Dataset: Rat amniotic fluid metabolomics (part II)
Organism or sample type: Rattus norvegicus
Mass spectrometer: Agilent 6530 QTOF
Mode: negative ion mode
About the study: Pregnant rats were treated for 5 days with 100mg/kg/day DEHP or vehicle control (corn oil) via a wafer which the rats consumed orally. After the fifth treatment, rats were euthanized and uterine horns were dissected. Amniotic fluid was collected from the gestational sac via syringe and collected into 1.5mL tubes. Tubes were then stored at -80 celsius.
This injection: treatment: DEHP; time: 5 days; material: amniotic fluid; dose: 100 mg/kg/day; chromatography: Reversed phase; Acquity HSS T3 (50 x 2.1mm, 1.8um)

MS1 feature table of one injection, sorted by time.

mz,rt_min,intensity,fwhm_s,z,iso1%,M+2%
238.930,6.86,9.1e2,9,-,-,-
136.863,6.87,9.4e2,40,-,-,-
306.924,6.89,8.4e2,7,-,-,-
161.046,6.90,1.1e3,50,-,-,-
192.066,6.92,1.6e3,6,-,-,-
178.976,6.94,1.5e3,9,-,-,-
372.901,6.96,8.7e2,36,-,-,-
957.969,7.00,1.1e3,47,-,-,-
138.019,7.01,1.2e3,7,-,-,-
238.930,7.02,9.2e2,56,-,-,-
146.981,7.03,9.5e2,49,-,-,-
233.042,7.05,1.5e3,8,-,-,-
304.914,7.16,1.8e3,154,-,-,-
173.100,7.17,9.7e2,7,-,-,-
300.900,7.17,9.1e2,8,-,-,-
170.942,7.21,8.5e2,7,-,-,-
152.978,7.21,1.0e3,5,-,-,-
129.056,7.21,8.6e2,24,-,-,-
235.925,7.26,1.3e3,19,-,-,-
154.897,7.27,9.5e2,6,-,-,-
372.901,7.29,9.3e2,51,-,-,-
180.973,7.32,3.2e3,225,-,-,-
130.963,7.35,1.4e3,132,-,-,-
230.957,7.35,8.7e2,6,-,-,-
207.929,7.37,1.0e3,5,-,-,-
240.921,7.38,9.0e2,3,-,-,-
204.066,7.40,1.8e3,6,-,-,-
497.077,7.40,9.6e2,7,-,-,-
403.093,7.42,1.9e3,6,-,-,-
435.103,7.42,1.6e3,5,-,-,-
429.088,7.42,1.6e3,5,-,-,-
152.978,7.44,8.5e2,24,-,-,-
233.020,7.47,1.8e3,8,-,-,-
222.990,7.47,1.2e3,8,-,-,-
170.943,7.57,1.0e3,12,-,-,-
559.155,7.62,2.2e3,5,1,36,42
221.945,7.62,9.8e2,62,-,-,-
569.185,7.62,9.7e2,5,-,-,-
310.930,7.63,2.0e3,188,-,-,-
146.044,7.63,9.0e2,6,-,-,-
181.014,7.65,1.4e3,5,-,-,-
235.925,7.70,1.2e3,22,-,-,-
375.226,7.71,1.4e3,6,-,-,-
161.046,7.73,1.1e3,16,-,-,-
300.902,7.78,1.1e3,36,-,-,-
146.938,7.86,8.5e2,11,-,-,-
136.862,7.87,9.6e2,60,-,-,-
197.023,7.89,1.3e3,24,-,-,-
170.944,7.90,9.4e2,14,-,-,-
157.011,7.91,1.0e3,19,-,-,-
232.915,7.92,1.8e3,18,-,-,-
207.049,7.93,9.4e2,4,-,-,-
215.032,8.00,1.0e3,23,-,-,-
256.953,8.01,8.7e2,4,-,-,-
207.931,8.05,1.3e3,69,-,-,-
161.046,8.10,1.2e3,39,-,-,-
269.010,8.15,1.9e3,10,-,-,-
361.037,8.16,1.2e3,9,-,-,-
258.979,8.17,1.0e3,7,-,-,-
256.952,8.17,8.7e2,4,-,-,-
194.983,8.17,2.3e3,11,-,-,-
297.038,8.18,2.4e3,8,1,21,-
391.137,8.19,1.0e3,5,-,-,-
230.955,8.19,9.0e2,79,-,-,-
196.981,8.20,8.9e2,9,-,-,-
205.012,8.22,3.7e3,11,-,-,-
202.109,8.23,3.9e3,7,1,13,-
300.902,8.26,1.0e3,35,-,-,-
173.082,8.27,3.6e3,5,-,-,-
232.916,8.27,1.8e3,31,-,-,-
197.023,8.30,9.1e2,3,-,-,-
304.914,8.31,1.8e3,31,-,-,-
221.946,8.31,9.0e2,14,-,-,-
197.019,8.32,8.6e2,11,-,-,-
104.954,8.34,9.9e2,14,-,-,-
238.930,8.34,9.9e2,12,-,-,-
178.976,8.35,2.0e3,82,-,-,-
744.370,8.35,1.5e3,4,2,76,-
982.990,8.37,3.1e3,2,1,18,-
171.066,8.39,1.2e3,10,-,-,-
235.925,8.39,1.1e3,41,-,-,-
178.974,8.41,1.6e3,7,-,-,-
269.008,8.41,1.3e3,8,-,-,-
205.839,8.42,1.0e3,6,-,-,-
190.928,8.43,1.2e3,11,-,-,-
159.102,8.44,2.2e3,5,-,-,-
300.901,8.44,9.5e2,10,-,-,-
232.913,8.45,1.5e3,4,-,-,-
221.944,8.45,8.9e2,6,-,-,-
175.052,8.46,1.7e3,2,-,-,-
456.200,8.46,8.9e2,6,-,-,-
471.080,8.47,3.6e3,3,-,-,-
549.096,8.47,1.7e3,3,-,-,-
611.069,8.47,1.6e3,3,1,37,-
544.083,8.47,1.5e3,3,1,28,-
533.055,8.47,1.4e3,4,-,-,-
679.057,8.47,9.3e2,3,-,-,-
465.067,8.48,3.1e3,9,-,-,-
782.245,8.49,3.7e3,8,-,-,-
404.097,8.49,3.4e3,9,-,-,-
